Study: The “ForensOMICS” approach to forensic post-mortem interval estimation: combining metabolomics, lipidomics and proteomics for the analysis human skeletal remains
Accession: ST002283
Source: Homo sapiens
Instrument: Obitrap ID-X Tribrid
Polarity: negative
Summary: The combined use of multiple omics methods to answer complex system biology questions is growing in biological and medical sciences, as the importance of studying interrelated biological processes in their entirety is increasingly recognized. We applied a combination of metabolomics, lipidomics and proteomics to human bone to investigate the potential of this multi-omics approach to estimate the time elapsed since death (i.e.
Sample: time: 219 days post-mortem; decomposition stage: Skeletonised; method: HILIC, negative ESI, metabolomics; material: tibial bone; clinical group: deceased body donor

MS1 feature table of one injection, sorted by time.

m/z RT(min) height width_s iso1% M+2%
807.456 2.97 3.8e4 9 73 -
663.454 2.97 3.8e4 9 - -
672.147 2.98 1.1e5 6 55 -
1024.576 2.98 3.1e4 11 - -
588.835 2.98 2.9e4 26 - -
637.477 2.99 8.5e4 7 - -
492.321 2.99 4.0e4 6 - -
509.455 2.99 3.3e4 5 - -
665.509 3.00 1.3e5 7 53 18
672.453 3.00 4.8e4 8 - -
576.428 3.00 3.5e4 7 - -
683.485 3.01 3.1e4 5 - -
527.407 3.01 3.0e4 5 - -
491.318 3.02 1.2e5 6 - -
674.145 3.02 6.1e4 6 37 -
638.481 3.02 3.5e4 9 - -
795.455 3.03 8.5e4 5 - -
684.337 3.03 4.4e4 19 - -
517.298 3.03 4.2e4 25 - -
835.612 3.04 5.4e4 5 43 -
811.540 3.04 5.4e4 5 - -
397.330 3.04 4.3e4 5 32 -
621.482 3.05 4.5e4 10 37 -
801.510 3.05 3.4e4 5 45 50
697.408 3.05 3.3e4 29 - -
1019.583 3.05 3.0e4 10 - -
825.584 3.06 2.8e4 8 - -
385.330 3.07 3.4e4 14 30 -
632.454 3.08 8.6e4 5 42 -
419.351 3.08 8.0e4 9 31 -
998.576 3.08 6.1e4 7 93 36
463.341 3.08 5.4e4 6 36 -
417.335 3.08 5.1e4 5 25 -
433.367 3.08 4.9e4 7 23 -
412.121 3.09 7.8e4 21 - -
503.393 3.09 5.6e4 6 - -
1007.600 3.09 5.4e4 5 53 -
929.574 3.09 4.2e4 6 74 -
725.489 3.09 3.5e4 7 - -
560.347 3.10 5.0e4 20 - -
667.463 3.10 3.1e4 7 - -
535.383 3.11 2.7e4 22 - -
655.419 3.12 6.6e4 5 39 -
1024.591 3.12 5.6e4 5 - -
994.580 3.12 4.6e4 6 66 -
497.419 3.12 4.4e4 6 - -
527.255 3.12 3.7e4 6 - -
898.160 3.12 3.3e4 6 51 -
446.261 3.12 3.2e4 26 - -
611.468 3.12 3.1e4 18 - -
456.251 3.12 2.9e4 14 - -
657.431 3.12 2.9e4 6 - -
441.193 3.13 1.4e5 4 31 -
537.227 3.13 1.1e5 5 37 53
559.344 3.13 1.1e5 24 - -
772.374 3.13 7.0e4 30 67 47
615.243 3.13 7.0e4 5 50 28
881.170 3.13 6.5e4 4 87 68
506.310 3.13 6.0e4 5 21 -
564.246 3.13 5.9e4 5 38 -
726.384 3.13 5.8e4 27 - -
809.470 3.13 5.7e4 5 - -
730.327 3.13 5.1e4 28 - -
661.233 3.13 5.0e4 5 - -
805.173 3.13 4.9e4 5 60 63
977.595 3.13 4.9e4 6 88 -
967.566 3.13 4.8e4 5 73 51
727.386 3.13 4.4e4 6 - -
620.287 3.13 4.4e4 5 - -
662.235 3.13 3.9e4 3 - -
725.502 3.13 3.7e4 5 56 -
586.267 3.13 3.4e4 5 - -
861.486 3.13 2.9e4 8 - -
995.148 3.13 2.7e4 3 65 59
523.300 3.14 3.6e4 7 - -
407.119 3.14 3.3e4 9 - -
517.388 3.14 3.3e4 9 - -
528.164 3.14 3.2e4 26 - -
578.382 3.14 2.8e4 6 - -
749.465 3.15 1.6e5 6 - -
615.404 3.15 2.8e4 9 - -
720.489 3.16 8.3e4 7 - -
397.367 3.16 5.1e4 5 - -
736.499 3.16 2.7e4 5 - -
370.273 3.17 4.8e4 7 - -
634.470 3.17 4.8e4 6 - -
605.334 3.17 2.9e4 32 - -
750.468 3.18 7.0e4 6 31 -
687.594 3.18 6.0e4 12 56 -
1045.575 3.18 5.3e4 6 60 54
635.472 3.18 4.4e4 7 57 -
485.315 3.18 4.2e4 6 - -
737.504 3.18 3.4e4 6 - -
549.450 3.19 1.1e5 5 30 -
486.319 3.19 2.8e4 4 - -
451.341 3.20 1.6e5 6 31 -
729.491 3.20 4.9e4 7 63 59
423.307 3.20 4.5e4 16 - -
477.357 3.20 4.2e4 7 34 -
540.371 3.20 4.0e4 12 - -
1050.607 3.20 2.9e4 5 - -
1011.589 3.21 9.6e4 6 57 49
961.574 3.21 9.5e4 5 67 -
1127.639 3.21 7.2e4 7 73 44
1075.569 3.21 6.1e4 5 74 -
413.325 3.21 3.4e4 6 - -
756.510 3.21 2.8e4 4 - -
1024.068 3.22 6.8e4 7 - -
609.482 3.22 4.9e4 5 - -
1021.619 3.22 4.8e4 6 45 -
1121.559 3.22 4.4e4 5 69 -
541.373 3.22 2.9e4 13 - -
654.456 3.22 2.7e4 13 - -
1155.625 3.23 1.6e5 7 68 23
746.505 3.23 7.8e4 7 65 -
490.316 3.23 4.7e4 6 48 -
1017.816 3.23 3.0e4 9 - -
853.496 3.23 2.7e4 5 68 -
725.487 3.24 9.0e4 8 23 -
1023.582 3.24 8.9e4 15 - -
823.475 3.24 5.2e4 7 - -
573.202 3.24 5.1e4 5 33 -
533.422 3.24 2.9e4 11 - -
571.204 3.25 5.5e4 6 - -
1025.071 3.26 4.7e4 6 - -
488.321 3.26 3.4e4 10 - -
643.451 3.26 3.1e4 4 - -
987.591 3.26 2.8e4 4 - -
661.486 3.27 5.1e4 6 - -
766.486 3.27 4.1e4 6 - -
801.680 3.27 2.9e4 11 - -
751.556 3.27 2.7e4 7 - -
1149.600 3.28 6.2e4 7 35 -
438.271 3.28 5.4e4 6 - -
396.216 3.28 3.8e4 5 - -
521.325 3.28 2.9e4 10 - -
576.428 3.29 1.4e5 6 35 -
559.398 3.29 1.1e5 7 45 -
973.598 3.29 6.4e4 6 54 -
751.518 3.29 5.1e4 10 51 -
445.219 3.29 3.0e4 21 - -
1034.602 3.30 1.6e5 14 39 -
739.519 3.30 9.8e4 8 46 -
1005.815 3.30 7.2e4 4 67 -
813.478 3.30 4.2e4 4 - -
1031.832 3.30 3.6e4 9 - -
943.670 3.30 3.4e4 2 70 -
396.289 3.30 3.0e4 10 - -
795.419 3.30 2.9e4 3 - -
729.415 3.30 2.9e4 3 - -
621.458 3.31 8.8e4 10 - -
677.432 3.31 6.9e4 7 58 -
724.403 3.31 4.0e4 7 - -
1059.862 3.32 3.0e4 3 - -
656.415 3.33 8.5e4 6 41 -
635.414 3.33 5.6e4 5 39 -
807.476 3.33 5.1e4 5 - -
861.559 3.33 3.9e4 4 - -
1003.061 3.33 3.4e4 7 91 -
649.487 3.33 1.6e5 6 38 -
1059.591 3.33 5.2e4 7 - -
1069.619 3.33 3.9e4 6 - -
555.440 3.33 3.8e4 13 - -
644.381 3.33 3.4e4 9 - -
1071.591 3.33 3.3e4 11 90 -
455.351 3.33 3.3e4 10 - -
483.300 3.33 3.2e4 6 - -
471.157 3.33 3.0e4 10 - -
933.758 3.34 7.2e4 5 82 -
743.506 3.34 4.3e4 7 - -
849.198 3.34 3.0e4 6 83 100
409.367 3.35 1.5e5 6 26 -
760.520 3.35 1.3e5 10 - -
491.313 3.35 6.7e4 5 - -
772.483 3.35 5.9e4 9 - -
525.378 3.35 5.7e4 7 43 -
533.455 3.35 3.8e4 12 - -
689.391 3.35 3.3e4 9 - -
753.536 3.36 1.4e5 5 43 17
1037.606 3.36 1.2e5 10 59 52
400.349 3.36 1.1e5 11 - -
1047.633 3.36 8.2e4 6 89 -
815.519 3.36 6.0e4 7 - -
733.510 3.36 6.0e4 8 - -
529.472 3.36 5.4e4 9 39 -
1050.596 3.36 4.6e4 9 76 -
624.529 3.36 4.3e4 4 - -
541.472 3.36 4.3e4 7 - -
618.351 3.36 3.8e4 8 - -
603.447 3.36 3.8e4 8 - -
1096.641 3.36 3.1e4 4 - -
1064.622 3.36 2.9e4 9 - -
787.487 3.36 2.9e4 7 - -
638.462 3.36 2.7e4 4 - -
730.436 3.37 1.3e5 10 63 28
569.334 3.37 1.1e5 9 48 -
1141.654 3.37 9.3e4 6 78 -
763.574 3.37 6.5e4 11 - -
545.313 3.37 5.2e4 8 - -
650.366 3.37 4.7e4 15 - -
422.111 3.37 4.5e4 6 - -
839.571 3.37 4.4e4 5 - -
987.614 3.37 4.3e4 5 - -
1032.835 3.37 4.0e4 4 - -
601.374 3.37 3.9e4 9 - -
404.290 3.37 3.2e4 7 - -
757.429 3.37 3.1e4 6 - -
829.539 3.37 2.8e4 5 - -
467.333 3.37 2.7e4 12 - -
517.472 3.38 1.4e5 6 34 -
368.245 3.38 1.2e5 6 - -
515.349 3.38 1.2e5 5 40 29
439.282 3.38 9.9e4 5 28 29
993.656 3.38 9.5e4 5 49 -
641.105 3.38 8.2e4 5 43 40
641.374 3.38 8.2e4 11 - -
494.359 3.38 7.7e4 11 - -
683.421 3.38 6.9e4 7 64 -
544.420 3.38 6.9e4 4 37 -
592.295 3.38 6.5e4 4 - -
447.346 3.38 6.3e4 6 42 -
983.627 3.38 5.8e4 5 62 -
561.302 3.38 5.3e4 7 - -
439.352 3.38 5.3e4 9 38 -
649.370 3.38 4.4e4 15 - -
396.257 3.38 4.3e4 6 - -
384.873 3.38 4.1e4 14 - -
362.939 3.38 3.7e4 16 - -
431.191 3.38 3.7e4 7 - -
661.400 3.38 2.7e4 10 - -
559.305 3.38 2.7e4 12 - -
615.536 3.39 1.6e5 5 37 14
503.406 3.39 1.6e5 7 32 -
369.157 3.39 1.4e5 16 - -
542.368 3.39 8.9e4 7 36 -
627.404 3.39 7.6e4 7 35 -
380.270 3.39 7.6e4 7 - -
381.193 3.39 5.8e4 4 - -
411.268 3.39 5.5e4 6 - -
438.287 3.39 5.5e4 8 - -
494.150 3.39 5.1e4 9 35 -
773.485 3.39 5.0e4 8 51 -
452.860 3.39 4.7e4 9 - -
468.313 3.39 4.5e4 6 - -
625.259 3.39 3.6e4 10 - -
1157.935 3.39 3.6e4 3 - -
572.341 3.39 3.4e4 8 - -
607.323 3.39 3.4e4 7 - -
495.439 3.39 3.4e4 8 - -
626.261 3.39 2.8e4 5 - -
757.594 3.39 2.8e4 16 - -
806.623 3.39 2.7e4 7 - -
567.533 3.40 9.5e4 4 49 -
633.340 3.40 6.6e4 14 - -
688.390 3.40 5.8e4 9 - -
961.575 3.40 4.4e4 5 76 -
544.338 3.40 4.2e4 11 44 -
729.623 3.40 4.1e4 5 74 77
397.087 3.40 4.1e4 5 - -
534.282 3.40 3.0e4 10 - -
1193.898 3.40 2.9e4 5 - -
707.367 3.40 2.9e4 8 - -
452.311 3.40 2.9e4 18 - -
377.299 3.40 2.7e4 7 - -
521.455 3.41 1.1e5 9 37 -
602.444 3.41 8.7e4 12 - -
947.774 3.41 7.6e4 6 - -
1021.602 3.41 7.1e4 5 63 -
415.232 3.41 6.9e4 4 23 -
825.556 3.41 5.0e4 5 56 -
1000.555 3.41 4.6e4 5 42 -
469.127 3.41 4.5e4 7 - -
702.438 3.41 4.3e4 5 48 -
685.170 3.41 3.5e4 4 - -
1095.635 3.41 3.3e4 10 - -
922.529 3.41 2.8e4 5 - -
663.502 3.42 1.3e5 5 - -
571.394 3.42 6.4e4 9 - -
583.213 3.42 5.1e4 9 - -
574.388 3.42 3.6e4 4 - -
849.661 3.42 3.3e4 8 - -
532.471 3.42 3.1e4 5 - -
767.656 3.42 3.0e4 8 - -
508.363 3.43 9.5e4 7 23 -
509.383 3.43 7.4e4 5 - -
642.376 3.43 5.4e4 10 - -
571.357 3.43 4.7e4 9 - -
464.833 3.43 4.0e4 9 53 -
1194.903 3.43 3.4e4 5 - -
503.230 3.44 1.2e5 5 40 -
761.523 3.44 5.5e4 12 - -
374.905 3.44 4.6e4 41 - -
586.420 3.44 3.7e4 8 - -
372.310 3.44 3.3e4 4 - -
1027.591 3.44 3.2e4 12 - -
381.311 3.44 2.9e4 4 - -
697.524 3.45 6.8e4 6 - -
366.278 3.45 5.3e4 5 - -
664.505 3.45 5.2e4 5 - -
639.381 3.45 4.4e4 8 - -
686.429 3.45 3.7e4 18 - -
1085.606 3.45 3.3e4 21 - -
748.522 3.46 1.2e5 6 43 -
668.344 3.46 4.3e4 9 - -
645.399 3.46 4.1e4 6 - -
1181.898 3.46 4.0e4 5 48 -
1099.894 3.46 2.9e4 6 - -
702.514 3.47 1.4e5 6 44 18
747.525 3.47 8.4e4 11 - -
768.500 3.47 5.6e4 8 49 -
672.447 3.47 5.3e4 7 62 -
737.496 3.47 4.1e4 5 - -
614.443 3.49 9.4e4 6 34 -
387.095 3.49 9.4e4 7 37 23
480.440 3.49 6.0e4 6 - -
973.789 3.49 4.0e4 5 70 -
763.480 3.49 3.4e4 5 - -
740.434 3.49 3.3e4 8 - -
547.256 3.50 1.5e5 6 36 14
560.433 3.50 1.3e5 6 36 -
998.576 3.50 5.2e4 6 - -
710.394 3.50 5.1e4 7 - -
526.420 3.50 4.4e4 6 - -
675.418 3.50 3.7e4 9 - -
769.446 3.50 3.3e4 7 - -
537.228 3.50 3.2e4 4 - -
800.362 3.50 3.0e4 5 - -
516.391 3.50 3.0e4 3 - -
615.242 3.50 2.7e4 5 - -
403.262 3.51 7.2e4 7 41 -
395.351 3.51 6.7e4 18 31 -
690.521 3.51 5.4e4 6 - -
1125.909 3.51 4.0e4 4 104 -
797.162 3.51 3.9e4 4 69 -
688.413 3.51 3.6e4 5 - -
564.247 3.51 3.4e4 6 - -
519.342 3.51 3.2e4 7 - -
701.610 3.51 3.0e4 15 - -
983.700 3.51 2.9e4 7 - -
829.534 3.52 5.1e4 9 57 -
437.323 3.52 4.3e4 15 - -
901.591 3.52 2.8e4 6 - -
780.556 3.53 4.4e4 10 - -
689.518 3.54 1.4e5 7 - -
794.405 3.54 1.0e5 6 33 -
997.573 3.54 7.6e4 7 - -
862.392 3.54 6.6e4 5 33 -
930.379 3.54 4.7e4 3 - -
648.402 3.54 4.6e4 6 - -
999.575 3.54 4.2e4 6 - -
1024.595 3.54 3.6e4 6 - -
562.482 3.54 3.3e4 26 - -
1008.604 3.54 3.0e4 3 - -
572.433 3.55 1.2e5 8 39 -
805.518 3.55 6.3e4 7 44 -
847.507 3.55 4.6e4 7 - -
716.390 3.55 4.3e4 6 - -
1011.572 3.55 4.1e4 6 - -
1059.862 3.55 3.9e4 7 83 -
427.340 3.55 3.9e4 4 - -
853.508 3.55 3.6e4 8 - -
554.386 3.55 3.0e4 18 - -
1021.597 3.56 1.5e5 6 67 -
779.551 3.56 6.5e4 7 - -
751.570 3.57 4.8e4 5 - -
633.435 3.57 3.8e4 8 - -
495.219 3.58 1.5e5 6 35 -
461.398 3.58 1.5e5 8 35 -
466.243 3.58 8.8e4 5 38 -
763.461 3.58 8.7e4 4 63 27
471.258 3.58 4.8e4 6 - -
444.222 3.59 1.2e5 5 34 -
1047.618 3.59 6.3e4 19 89 -
771.445 3.59 3.5e4 9 - -
1083.609 3.59 2.8e4 4 - -
702.457 3.60 7.8e4 5 30 -
597.482 3.60 6.6e4 5 45 -
1019.671 3.60 3.0e4 7 - -
555.461 3.60 2.8e4 6 - -
665.509 3.60 8.0e4 6 - -
730.327 3.60 4.7e4 28 68 -
770.444 3.60 3.8e4 6 - -
423.382 3.60 3.0e4 9 - -
380.258 3.60 2.9e4 3 - -
370.339 3.61 1.5e5 19 - -
1159.611 3.61 5.7e4 8 - -
751.512 3.61 5.1e4 10 - -
409.135 3.61 3.6e4 5 - -
774.376 3.61 2.8e4 17 - -
1076.673 3.62 7.3e4 7 57 -
754.545 3.62 3.8e4 6 - -
1161.611 3.62 3.4e4 9 61 -
483.440 3.62 2.8e4 9 - -
761.540 3.63 8.7e4 10 - -
508.471 3.63 3.4e4 6 - -
625.412 3.64 9.2e4 5 38 -
560.474 3.64 4.3e4 28 - -
601.481 3.64 3.8e4 7 43 -
681.478 3.64 3.7e4 5 - -
457.367 3.64 3.0e4 7 - -
